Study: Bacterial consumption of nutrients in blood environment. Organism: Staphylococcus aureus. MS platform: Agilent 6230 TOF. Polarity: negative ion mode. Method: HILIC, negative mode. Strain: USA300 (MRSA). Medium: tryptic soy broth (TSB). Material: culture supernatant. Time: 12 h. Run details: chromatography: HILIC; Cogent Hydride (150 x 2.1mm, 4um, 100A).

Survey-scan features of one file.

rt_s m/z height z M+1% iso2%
541 224.076 3.0e4 - - -
541 389.040 1.4e4 - - -
541 310.102 1.4e4 - - -
541 120.038 1.1e4 - - -
541 765.305 5.8e3 1 51 -
541 514.893 5.2e3 - - -
542 89.024 2.6e4 - - -
542 805.354 1.4e4 1 45 -
542 282.036 1.4e4 - - -
542 300.074 6.4e3 - - -
542 365.997 5.2e3 - - -
543 791.339 1.3e4 1 48 21
543 448.161 7.1e3 - - -
544 186.917 8.1e3 - - -
544 382.170 5.7e3 - - -
545 406.193 1.7e4 - - -
545 775.344 1.6e4 1 49 23
545 129.974 1.3e4 - - -
545 276.069 1.1e4 - - -
545 812.306 6.6e3 1 51 -
545 127.014 6.2e3 - - -
545 86.989 6.1e3 - - -
545 220.073 6.0e3 - - -
545 332.921 5.6e3 - - -
546 374.131 2.2e4 - - -
546 243.115 1.2e4 - - -
546 475.219 1.2e4 - - -
546 355.196 9.4e3 - - -
546 278.090 8.9e3 - - -
546 378.092 7.8e3 - - -
546 154.037 5.8e3 - - -
546 458.188 5.2e3 - - -
547 65.999 1.2e4 - - -
547 796.330 1.1e4 1 45 26
547 207.087 9.5e3 - - -
547 202.082 6.9e3 - - -
548 589.311 8.0e3 - - -
548 135.028 7.8e3 - - -
548 587.139 6.4e3 - - -
548 323.133 6.1e3 - - -
549 963.551 1.4e4 1 56 21
549 571.162 8.0e3 1 36 -
549 753.415 5.8e3 1 62 -
549 391.175 5.7e3 - - -
551 549.181 2.0e4 1 27 -
551 253.093 1.7e4 - - -
551 783.353 7.5e3 - - -
552 573.299 1.4e4 - - -
552 224.999 6.0e3 - - -
552 319.130 5.8e3 - - -
552 315.985 5.6e3 - - -
552 260.026 5.4e3 - - -
553 398.153 3.3e4 1 21 -
553 300.013 2.8e4 1 16 -
553 232.025 2.8e4 - - -
553 372.138 9.6e3 - - -
553 417.191 9.5e3 - - -
553 278.031 9.0e3 - - -
553 399.153 7.5e3 - - -
553 445.196 7.0e3 1 33 -
553 337.124 6.3e3 - - -
553 679.250 6.2e3 - - -
553 343.122 6.1e3 - - -
553 202.011 5.4e3 - - -
554 396.164 2.1e4 1 24 -
554 532.251 1.8e4 1 40 -
554 474.183 1.3e4 - - -
554 200.015 1.3e4 - - -
554 611.262 1.2e4 - - -
554 136.979 7.9e3 - - -
554 333.135 6.3e3 - - -
554 165.044 6.1e3 - - -
555 435.199 3.2e4 1 28 -
556 462.185 9.1e3 - - -
556 293.067 7.7e3 - - -
556 487.214 5.2e3 - - -
557 288.122 3.0e4 - - -
557 290.119 1.0e4 - - -
557 529.261 9.9e3 - - -
557 604.243 6.7e3 - - -
557 564.197 5.8e3 - - -
557 240.086 5.6e3 - - -
557 479.143 5.3e3 - - -
558 388.146 3.9e4 1 28 -
558 544.211 2.7e4 - - -
558 601.240 7.2e3 - - -
558 248.038 6.9e3 - - -
558 297.046 6.6e3 - - -
558 410.130 5.9e3 - - -
559 744.334 9.7e3 1 50 -
559 307.101 7.4e3 - - -
559 252.145 6.2e3 - - -
560 402.116 3.2e4 - - -
560 375.106 1.1e4 - - -
560 216.045 8.6e3 - - -
560 111.862 6.1e3 - - -
560 609.248 5.2e3 - - -
561 385.134 2.0e4 1 27 -
561 453.121 1.3e4 1 36 -
561 622.354 1.1e4 1 33 -
561 887.463 6.7e3 2 104 -
561 495.302 6.1e3 - - -
561 310.105 5.6e3 - - -
561 469.098 5.5e3 - - -
562 415.192 7.1e3 - - -
562 251.094 5.9e3 - - -
562 462.099 5.3e3 - - -
563 404.140 3.7e4 1 20 -
563 431.139 1.7e4 - - -
563 356.121 7.2e3 - - -
563 426.124 7.0e3 - - -
563 326.095 6.2e3 - - -
563 450.159 5.4e3 - - -
564 440.120 8.4e3 1 24 -
564 289.118 8.4e3 - - -
565 555.245 1.8e4 1 32 -
565 351.096 1.1e4 - - -
565 309.097 5.6e3 - - -
566 333.139 4.3e4 1 16 -
566 583.247 5.4e3 - - -
567 369.117 3.8e4 - - -
567 259.103 2.3e4 1 18 -
568 576.268 3.5e4 1 37 14
568 295.071 3.2e4 - - -
568 371.121 2.0e4 - - -
568 372.113 1.2e4 - - -
568 571.238 1.2e4 1 27 -
568 297.081 1.1e4 - - -
568 651.222 8.4e3 1 48 33
568 928.364 6.8e3 1 51 -
568 84.008 5.8e3 - - -
568 704.304 5.7e3 - - -
568 365.029 5.1e3 - - -
569 620.216 3.9e4 1 33 7
569 635.247 3.3e4 1 36 19
569 884.399 2.9e4 1 45 17
569 531.195 2.9e4 1 33 -
569 417.121 2.6e4 - - -
569 497.190 1.8e4 - - -
569 333.078 1.7e4 - - -
569 569.232 1.5e4 - - -
569 328.090 1.4e4 - - -
569 906.381 1.3e4 1 46 -
569 366.126 1.1e4 - - -
569 584.301 1.1e4 1 38 -
569 323.059 8.5e3 - - -
569 448.168 7.4e3 - - -
569 361.092 6.0e3 - - -
569 693.207 5.9e3 - - -
569 879.365 5.8e3 - - -
570 851.362 1.4e4 1 42 25
570 824.383 1.4e4 1 49 -
570 525.182 9.0e3 - - -
570 644.246 7.2e3 1 47 50
570 654.287 6.3e3 - - -
570 563.226 6.0e3 1 37 -
571 873.346 8.7e3 1 62 47
571 703.236 8.0e3 - - -
571 976.546 7.6e3 1 73 -
571 585.224 6.8e3 - - -
571 460.202 5.6e3 - - -
572 522.230 1.9e4 1 32 -
572 438.233 7.3e3 - - -
572 117.018 5.2e3 - - -
572 546.261 5.1e3 - - -
573 495.295 6.0e3 - - -
574 370.122 3.6e4 - - -
574 1158.093 2.1e4 - - -
574 499.239 8.6e3 - - -
574 239.981 7.8e3 - - -
574 329.147 6.8e3 - - -
575 324.115 2.4e4 - - -
575 490.240 2.0e4 - - -
575 513.266 1.6e4 1 30 -
575 516.211 1.2e4 1 32 -
575 433.118 1.0e4 - - -
575 392.106 9.3e3 - - -
575 491.232 6.9e3 - - -
576 314.087 1.3e4 - - -
576 579.207 9.3e3 - - -
576 598.245 6.0e3 - - -
576 382.107 5.6e3 - - -
576 316.089 5.4e3 - - -
577 387.112 1.7e4 - - -
577 377.084 1.2e4 - - -
577 455.102 7.3e3 - - -
577 445.071 5.1e3 - - -
578 581.219 1.2e4 - - -
578 374.074 6.6e3 - - -
579 116.927 1.3e4 - - -
579 235.074 1.1e4 - - -
579 1037.997 6.4e3 - - -
579 323.081 6.2e3 - - -
581 571.197 3.9e4 1 26 7
581 445.186 3.4e4 1 27 14
581 810.435 2.4e4 1 40 -
581 787.314 2.0e4 1 45 16
581 420.173 1.2e4 1 26 -
581 639.182 1.0e4 1 42 -
581 491.179 9.9e3 - - -
581 629.155 9.2e3 - - -
581 587.172 7.0e3 - - -
582 158.990 1.4e4 - - -
582 809.296 1.0e4 1 39 -
582 831.277 7.3e3 1 50 -
582 707.167 6.5e3 - - -
582 447.001 5.5e3 - - -
583 912.424 5.6e3 - - -
584 207.087 1.2e4 - - -
584 343.159 8.8e3 - - -
584 325.086 8.1e3 - - -
584 600.296 7.2e3 1 41 -
584 499.173 6.9e3 - - -
585 253.093 1.7e4 - - -
585 881.472 1.2e4 1 57 19
585 461.203 6.6e3 - - -
585 1035.796 6.3e3 - - -
587 333.029 1.7e4 1 31 -
587 292.067 1.2e4 - - -
587 281.112 5.2e3 - - -
588 441.053 1.0e4 1 29 -
588 350.100 8.8e3 - - -
588 1145.580 6.6e3 - - -
589 1135.552 1.3e4 1 68 58
589 1037.990 6.4e3 - - -
589 1099.577 5.5e3 1 64 -
590 238.985 7.9e3 - - -
591 363.143 1.0e4 - - -
591 495.285 6.7e3 - - -
591 251.085 5.7e3 - - -
592 755.356 1.1e4 1 47 -
593 90.131 7.6e3 - - -
593 555.258 7.6e3 1 50 -
594 318.117 5.8e3 - - -
595 323.133 1.3e4 - - -
596 548.195 2.8e4 1 26 -
596 570.178 9.9e3 1 35 -
596 614.224 6.9e3 - - -
597 474.204 8.4e3 - - -
597 283.102 7.7e3 - - -
598 668.303 6.4e3 - - -
599 273.075 3.9e4 1 18 33
599 452.250 1.4e4 - - -
599 385.134 8.3e3 - - -
599 137.967 8.2e3 - - -
599 550.181 6.1e3 - - -
599 652.295 5.4e3 - - -
600 475.193 2.3e4 1 29 -
600 329.146 1.4e4 - - -
600 365.128 1.1e4 - - -
600 482.190 9.0e3 - - -
601 65.999 8.0e3 - - -
601 509.040 6.6e3 - - -
602 513.219 5.6e3 - - -
603 300.092 1.1e4 - - -
603 1038.002 5.8e3 - - -
604 589.311 7.0e3 1 49 -
604 177.065 5.7e3 - - -
605 389.117 3.5e4 - - -
605 311.100 3.5e4 1 16 43
605 649.512 2.2e4 - - -
605 129.975 1.5e4 - - -
605 513.227 7.7e3 - - -
605 390.126 6.9e3 - - -
606 127.013 6.4e3 - - -
606 138.860 6.2e3 - - -
606 250.967 5.5e3 - - -
607 376.104 5.4e3 - - -
608 307.066 4.1e4 1 18 -
608 836.430 3.6e4 1 49 18
608 431.172 9.8e3 1 40 27
608 894.389 9.6e3 1 57 54
608 904.416 8.6e3 1 51 -
608 193.074 6.1e3 - - -
608 256.067 5.9e3 - - -
608 154.035 5.2e3 - - -
609 229.046 1.8e4 - - -
609 142.978 1.6e4 - - -
609 935.519 1.4e4 1 55 -
609 573.317 1.3e4 1 40 -
609 696.295 1.2e4 1 42 -
609 231.046 8.7e3 - - -
609 417.167 5.2e3 - - -
610 686.267 1.4e4 1 50 50
610 866.406 7.1e3 1 55 -
610 764.283 5.4e3 1 50 -
611 447.210 1.5e4 1 27 36
611 335.106 9.7e3 - - -
611 146.922 8.4e3 - - -
611 290.072 7.5e3 - - -
611 888.390 6.5e3 1 53 -
611 63.983 5.8e3 - - -
611 403.159 5.4e3 - - -
612 288.075 1.9e4 - - -
612 393.154 1.6e4 1 26 43
612 252.096 1.2e4 - - -
612 357.170 1.1e4 - - -
612 360.107 9.4e3 - - -
612 525.234 5.8e3 - - -
613 479.195 5.7e3 - - -
614 477.171 4.4e4 1 27 -
614 366.092 2.8e4 - - -
614 601.276 1.4e4 1 34 -
614 409.182 1.0e4 - - -
614 495.300 8.8e3 - - -
614 380.135 6.3e3 - - -
614 413.128 5.4e3 - - -
614 426.173 5.2e3 - - -
615 223.082 4.4e4 1 15 -
615 598.283 2.8e4 1 35 12
615 115.920 1.5e4 - - -
615 291.070 7.0e3 - - -
616 1037.985 6.4e3 - - -
617 112.937 1.7e4 - - -
617 133.923 9.0e3 - - -
617 684.255 8.0e3 1 37 -
617 1165.808 8.0e3 1 73 -
618 365.040 5.3e3 - - -
619 566.254 6.5e3 1 37 -
619 864.396 6.5e3 1 45 -
619 694.279 5.6e3 - - -
619 381.137 5.3e3 - - -
619 1055.875 5.2e3 - - -
620 136.861 4.1e4 - - -
620 240.093 5.1e3 - - -
621 379.138 1.3e4 - - -
621 463.182 1.2e4 - - -
621 349.126 1.1e4 - - -
621 268.036 6.7e3 - - -
622 286.949 3.5e4 - - -
622 327.071 1.2e4 - - -
622 218.962 1.0e4 - - -
622 571.496 9.8e3 1 46 -
622 375.066 8.8e3 - - -
622 248.039 7.7e3 - - -
622 357.132 7.2e3 - - -
623 208.932 2.9e4 - - -
623 92.927 2.5e4 - - -
623 146.965 2.1e4 - - -
623 351.103 5.5e3 - - -
624 1065.925 1.1e4 - - -
624 142.927 1.0e4 - - -
624 365.033 5.4e3 - - -
625 411.055 9.9e3 - - -
625 353.009 9.8e3 - - -
625 420.998 5.5e3 - - -
626 81.978 1.9e4 - - -
626 94.924 1.7e4 - - -
626 182.030 9.4e3 - - -
626 403.179 8.6e3 - - -
626 355.006 7.8e3 - - -
626 160.914 7.5e3 - - -
626 251.088 6.4e3 - - -
626 287.949 5.9e3 - - -
627 454.183 2.8e4 1 24 -
627 331.081 7.3e3 - - -
627 555.131 6.0e3 - - -
628 155.011 2.6e4 1 12 41
628 279.080 9.1e3 - - -
628 186.001 8.1e3 - - -
629 136.886 3.1e4 - - -
629 296.053 1.2e4 - - -
629 174.044 1.2e4 - - -
630 595.143 1.1e4 1 34 -
630 176.042 7.1e3 - - -
630 124.954 5.3e3 - - -
631 330.077 4.6e4 - - -
631 252.061 2.3e4 - - -
631 376.166 1.7e4 - - -
631 135.894 8.1e3 - - -
631 378.158 7.7e3 - - -
632 194.101 1.3e4 - - -
632 83.975 7.4e3 - - -
632 485.200 6.5e3 1 44 -
632 422.168 5.7e3 - - -
632 509.047 5.6e3 - - -
632 201.063 5.5e3 - - -
633 1021.624 7.0e3 - - -
633 164.835 5.6e3 - - -
634 958.972 2.3e4 - - -
634 391.156 8.5e3 - - -
634 254.058 7.8e3 - - -
634 296.980 7.6e3 - - -
634 376.098 5.7e3 - - -
635 631.250 2.1e4 1 32 24
635 353.182 1.0e4 - - -
635 184.073 1.0e4 - - -
635 507.146 8.6e3 - - -
635 451.119 7.6e3 - - -
635 319.126 5.7e3 - - -
636 393.151 3.4e4 1 25 -
636 432.136 7.9e3 - - -
636 461.140 7.4e3 - - -
636 418.181 6.5e3 - - -
637 362.145 3.2e4 1 22 -
637 398.123 1.8e4 1 27 36
637 741.324 9.3e3 1 58 -
637 90.142 7.6e3 - - -
637 763.305 5.7e3 - - -
637 591.281 5.6e3 - - -
